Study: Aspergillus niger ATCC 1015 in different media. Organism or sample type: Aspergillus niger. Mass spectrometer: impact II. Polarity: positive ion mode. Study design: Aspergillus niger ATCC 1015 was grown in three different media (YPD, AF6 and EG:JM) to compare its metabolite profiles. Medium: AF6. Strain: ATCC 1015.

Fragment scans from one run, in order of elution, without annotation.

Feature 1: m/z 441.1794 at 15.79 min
295.1320/39 253.9978/53 240.0779/94 226.0601/100 212.0467/73 211.1410/76 198.0293/83 188.0087/58 184.0133/90 169.9991/99 155.9804/40 141.9658/38 141.9533/73 113.9576/38

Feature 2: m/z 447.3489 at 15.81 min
444.4103/48 443.4073/37 426.7817/31 425.1827/45 416.0090/38 373.2542/32 324.8006/33 311.1571/48 310.1579/79 296.8928/31 275.8409/41 273.8517/34 264.9825/33 211.1393/100

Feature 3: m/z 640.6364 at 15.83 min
640.6340/100 606.4323/14 605.4280/15 509.3147/9 508.3190/9 507.3175/14 405.3202/6 387.3097/7 371.3151/5 330.3291/4 329.3223/15 312.3146/7 311.3118/8 149.0398/5

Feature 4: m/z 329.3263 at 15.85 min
326.2909/45 325.2905/30 286.2799/34 285.2773/60 270.2771/31 267.8437/27 250.8696/30 246.8581/100 230.8903/24 216.9230/23 210.9305/32 202.8687/25 201.9517/26 174.9859/29

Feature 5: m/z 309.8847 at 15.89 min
307.1871/42 290.8857/60 279.2310/51 277.2126/73 274.0914/42 272.8759/100 271.2803/39 269.9107/45 267.8597/54 248.8301/56 227.1970/58 207.0045/45 195.9554/88 179.1370/39

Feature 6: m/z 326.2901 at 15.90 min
326.2929/23 285.2765/100 280.0930/34 279.0901/57 264.8734/35 260.8051/44 246.8588/43 242.7953/51 218.8622/33 213.9260/23 202.8684/22 183.0977/29 174.9871/43 130.9600/28

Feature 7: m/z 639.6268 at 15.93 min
639.6313/100 623.4404/2 607.4243/2 606.4309/5 605.4275/14 525.3268/2 508.3207/3 507.3170/10 405.3209/3 371.3192/4 330.3246/2 329.3207/7 312.3126/3 311.3097/9

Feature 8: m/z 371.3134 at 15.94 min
353.2461/51 263.8230/54 257.9460/64 256.2608/88 253.9944/89 235.8351/100 225.8316/62 209.9660/60 192.9559/53 184.0502/47 177.9870/65 172.8558/51 172.0001/59 169.0116/48

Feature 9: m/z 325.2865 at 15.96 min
279.0927/85 250.8960/31 201.0420/49 190.9290/100 190.9035/41 190.8680/86 190.8378/46 189.8616/41 185.9230/29 177.9071/29 172.8579/48 164.9799/34 164.0216/30 109.0951/29

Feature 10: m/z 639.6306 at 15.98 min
639.6328/23 605.4263/27 507.3181/24 388.3106/15 331.3269/16 330.3283/20 329.3213/60 312.3136/25 311.3116/100 295.2785/15 213.2002/17 171.1512/25 133.0439/46 119.0281/19

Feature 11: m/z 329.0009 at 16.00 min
326.2933/24 325.2894/66 286.2812/25 285.2771/100 272.8774/21 270.8849/30 247.8607/20 246.8598/54 244.8620/22 244.7934/24 227.1967/20 204.9786/22 183.0955/23 174.9873/43

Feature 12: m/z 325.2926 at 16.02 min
325.2888/100 307.2098/22 285.2762/83 280.0946/34 279.0912/27 246.8602/52 242.7962/29 221.0215/23 218.8630/18 213.8843/19 208.9406/65 190.9295/19 183.0966/47 174.9877/21

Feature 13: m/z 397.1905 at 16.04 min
338.1846/63 329.1736/53 311.1630/100 253.9945/70 243.8170/66 233.9344/56 233.8466/52 232.9853/60 224.8318/65 221.8683/54 193.9003/65 190.8699/66 185.8871/72 151.9882/54

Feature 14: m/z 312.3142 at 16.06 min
279.2277/23 274.8720/12 272.8772/16 268.9097/13 257.2634/34 256.2604/100 254.8651/25 246.8573/14 239.9101/12 203.8580/12 201.9881/16 198.9555/13 197.9295/12 197.8970/15

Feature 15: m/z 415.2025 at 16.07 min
413.2664/38 397.2944/56 369.1939/43 358.2515/34 340.2427/100 329.8114/32 310.1582/80 302.8525/32 301.8459/30 300.9543/30 298.8601/38 271.1523/97 246.8604/32 149.0175/58

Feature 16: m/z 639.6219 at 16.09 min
639.6310/100 607.4309/10 606.4288/8 605.4279/14 508.3206/9 507.3205/7 387.3119/8 371.3173/7 331.3032/7 330.3248/17 329.3231/43 312.3142/10 311.3112/41 211.1400/8

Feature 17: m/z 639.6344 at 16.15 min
639.6320/100 623.4405/3 606.4316/4 605.4276/7 508.3217/3 507.3184/6 406.3210/2 371.3173/3 330.3231/3 329.3222/8 312.3170/3 311.3113/5 211.1400/3 149.0394/2

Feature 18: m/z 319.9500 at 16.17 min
305.2429/23 295.8750/30 282.9344/27 279.0918/76 256.2607/45 252.8934/25 236.9598/21 236.8316/32 223.9493/23 209.9438/26 208.9408/100 207.9204/25 204.0042/23 116.0471/23

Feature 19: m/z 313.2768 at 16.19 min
310.3054/18 280.2339/18 279.2308/30 277.2162/20 275.1972/16 257.2646/21 256.2611/100 254.2482/16 215.9236/16 206.9433/15 204.9861/34 195.9547/16 149.0347/22 141.1214/15

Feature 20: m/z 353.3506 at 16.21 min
331.3240/4 330.3250/28 329.3224/91 313.3153/5 312.3136/27 311.3111/100 309.2955/6 241.2320/5 227.2154/6 217.1942/4 213.1995/4 185.1674/4 171.1520/3 127.0883/4

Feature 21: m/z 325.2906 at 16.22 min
309.1631/32 279.0909/100 247.8376/34 242.7983/29 215.8465/36 208.8796/31 204.9519/32 200.9111/28 190.9273/60 177.9084/32 172.8575/38 167.9133/64 153.1218/31 149.0337/39

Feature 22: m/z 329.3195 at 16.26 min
326.3379/48 286.2802/55 285.2762/94 270.2780/49 265.2497/77 254.8647/82 246.8591/100 243.0167/44 241.8819/59 239.2321/58 234.9875/44 210.9269/72 190.9274/46 139.1064/52

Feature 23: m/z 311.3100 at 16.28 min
268.9976/26 256.2601/100 210.8745/50 204.9591/25 198.8748/30 195.9524/25 186.8743/27 179.1417/33 174.0979/25 164.8671/54 160.9852/25 158.9915/25 150.1313/28 149.0175/26

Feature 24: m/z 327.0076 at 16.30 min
325.2919/44 285.2761/100 282.2751/14 279.0932/23 270.2771/11 264.8718/23 247.7979/10 246.8582/22 242.7980/11 226.0631/10 221.0196/11 202.9478/15 183.0964/12 174.9872/25

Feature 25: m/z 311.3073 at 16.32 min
308.9010/23 290.8846/20 280.2321/17 279.2286/28 273.8786/17 272.8771/37 268.9041/20 256.2599/100 254.2448/27 220.0116/17 195.9552/19 183.1333/24 151.1430/18 151.0896/17

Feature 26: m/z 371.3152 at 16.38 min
368.3872/22 295.8222/11 285.1120/11 279.0290/13 256.9052/13 254.0919/23 253.9941/12 240.0785/13 228.1269/12 227.1250/100 226.0605/15 215.9727/16 165.0856/12 129.0482/19

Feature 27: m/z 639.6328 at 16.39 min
639.6302/100 623.4343/2 608.4279/2 607.4328/2 606.4280/5 605.4304/10 509.3203/3 508.3162/4 507.3182/11 405.3181/2 371.3137/3 330.3250/4 329.3227/10 311.3108/9

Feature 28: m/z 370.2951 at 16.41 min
368.3848/47 353.2467/27 273.0126/26 264.0236/30 257.9486/31 253.9945/100 238.9205/32 227.1238/57 215.9731/30 212.0442/28 177.9872/28 169.9973/28 133.0776/27 129.0502/25

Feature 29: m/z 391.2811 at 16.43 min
373.0025/9 313.1653/15 311.1645/46 306.8686/10 267.8538/9 259.1864/17 242.1825/12 241.1770/17 211.1395/20 195.1175/14 167.0288/30 150.0218/22 149.0178/100 129.0482/12

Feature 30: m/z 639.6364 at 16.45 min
639.6314/100 608.4373/2 607.4297/4 606.4283/6 605.4277/12 508.3206/5 507.3190/7 387.3087/2 371.3170/3 331.2977/2 330.3240/2 329.3223/11 313.2904/2 311.3114/6

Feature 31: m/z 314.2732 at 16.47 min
312.3257/41 279.2308/18 257.2643/19 256.2591/100 237.2184/21 221.1852/18 220.9521/18 208.9361/18 197.9570/21 197.9262/20 187.8675/19 183.0293/17 160.9846/24 135.0186/17

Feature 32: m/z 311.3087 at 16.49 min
308.2908/27 293.2084/24 286.9190/27 272.8766/27 270.9762/25 256.2589/100 255.8651/43 254.8656/57 228.8616/24 207.0050/24 195.9558/67 175.1426/29 155.9869/26 141.9547/27

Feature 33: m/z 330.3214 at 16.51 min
317.2466/36 313.2770/62 311.3139/44 285.2795/50 282.2784/66 270.2784/40 267.2645/44 247.8012/55 246.8593/100 240.8756/38 221.9795/65 210.9168/45 201.9498/43 174.9873/71

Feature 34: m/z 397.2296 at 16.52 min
336.1725/35 335.1920/42 318.7820/36 312.1676/52 311.1656/54 310.1571/100 301.9143/36 283.9022/35 271.1519/34 266.1665/41 226.0606/37 195.1182/57 184.0135/73 141.9529/46

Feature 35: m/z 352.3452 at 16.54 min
331.3214/5 330.3252/19 329.3218/100 313.3141/5 312.3138/30 311.3109/99 309.2957/5 255.2480/4 241.2317/5 227.2153/5 213.1993/4 171.1508/5 143.1194/4 127.0878/6

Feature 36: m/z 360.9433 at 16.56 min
358.9754/30 357.3098/31 341.3054/41 326.2925/46 325.2914/100 293.0408/42 272.0345/30 261.0188/30 260.8788/37 254.2441/29 244.0356/28 228.1297/30 213.8856/28 151.0916/58

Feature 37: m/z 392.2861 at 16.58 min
372.8325/11 329.1740/15 313.1664/17 312.1688/15 311.1656/61 299.0580/12 294.8461/17 266.9095/11 256.9693/11 227.9385/12 188.0081/11 167.0272/18 150.0216/16 149.0185/100

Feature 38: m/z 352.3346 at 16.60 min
330.3251/26 329.3215/100 312.3143/27 311.3109/88 309.2956/19 259.2437/14 241.2316/19 213.1990/38 199.1831/12 185.1671/15 157.1354/29 143.1198/16 127.0872/24 115.0881/16

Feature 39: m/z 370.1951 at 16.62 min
368.3869/29 295.8984/12 282.1257/15 257.8237/14 254.0945/14 253.9962/24 252.9939/12 240.0767/13 234.9302/13 227.1242/100 215.9733/18 212.0442/27 210.0527/16 205.9809/13

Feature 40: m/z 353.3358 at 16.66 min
353.3405/10 330.3249/23 329.3220/100 312.3141/27 311.3109/98 309.2958/8 259.2427/4 241.2318/4 231.2105/4 227.2151/4 213.1992/5 185.1678/4 171.1515/4 127.0877/4

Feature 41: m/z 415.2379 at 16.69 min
377.1944/48 305.8447/62 281.2036/47 253.9983/47 243.9639/55 229.0533/46 211.1405/51 208.8329/49 184.0138/56 168.0070/51 163.9697/49 154.9977/46 149.0173/100 111.9545/50

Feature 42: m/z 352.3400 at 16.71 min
268.8948/46 267.0754/35 249.2555/36 235.9408/32 225.8865/34 222.0521/42 211.1395/100 204.9742/44 203.1787/40 172.8671/42 171.9165/53 170.9761/32 169.9992/44 127.0884/72

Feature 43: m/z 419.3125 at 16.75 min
357.2086/25 339.1992/100 271.8434/24 266.9316/21 263.8569/20 261.0174/26 260.8740/24 253.9962/21 220.9939/20 212.9342/22 211.1408/36 206.8877/21 196.8586/22 149.0179/29

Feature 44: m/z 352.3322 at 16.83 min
227.1964/100 223.8725/42 222.0850/55 200.9396/41 195.8782/50 190.0426/43 185.9402/51 182.0782/42 178.9948/42 173.0421/54 166.9371/63 164.9793/42 154.0681/57 141.1036/99

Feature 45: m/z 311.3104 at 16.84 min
256.2595/100 255.1141/14 238.8156/15 187.8687/23 180.8639/14 171.9688/15 168.9191/19 168.8626/17 167.0319/16 165.8676/18 164.8665/21 162.9835/15 158.9565/17 112.9485/14

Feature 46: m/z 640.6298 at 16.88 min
640.6342/100 607.4288/7 606.4313/5 605.4308/19 509.3153/5 508.3191/5 507.3176/14 387.3090/4 371.3160/7 330.3262/5 329.3214/21 312.3128/4 311.3106/19 133.0447/5

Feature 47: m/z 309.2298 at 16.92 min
295.2235/45 290.8873/44 277.2136/93 270.2809/31 255.8640/42 254.8643/51 250.9454/31 235.0075/42 230.9438/32 227.1967/100 207.0040/52 204.9193/31 195.9538/34 186.9272/31

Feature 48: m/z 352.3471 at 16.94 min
331.3246/5 330.3247/17 329.3217/98 313.3112/4 312.3133/20 311.3110/100 309.2955/10 273.2597/4 241.2320/7 231.2107/4 227.2141/5 199.1837/4 185.1672/4 127.0874/5

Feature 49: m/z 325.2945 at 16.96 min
284.2950/39 280.0946/47 279.0937/100 229.8630/37 226.9501/46 208.9840/51 202.8677/45 201.0424/61 190.9293/89 179.9227/39 176.9649/41 167.9129/97 157.0596/39 110.0706/40

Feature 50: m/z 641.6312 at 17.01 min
641.6351/19 639.6317/100 607.4261/4 606.4318/4 605.4312/7 509.3162/3 508.3197/4 507.3201/4 406.3246/2 405.3217/2 371.3178/3 330.3279/2 329.3208/8 311.3103/10

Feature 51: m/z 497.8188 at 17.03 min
384.0056/56 317.9264/45 317.0357/44 310.1584/73 295.1341/60 294.8958/48 285.9452/49 256.2601/72 237.0362/50 225.0426/48 211.1414/100 181.0935/47 172.1119/47 164.9160/54
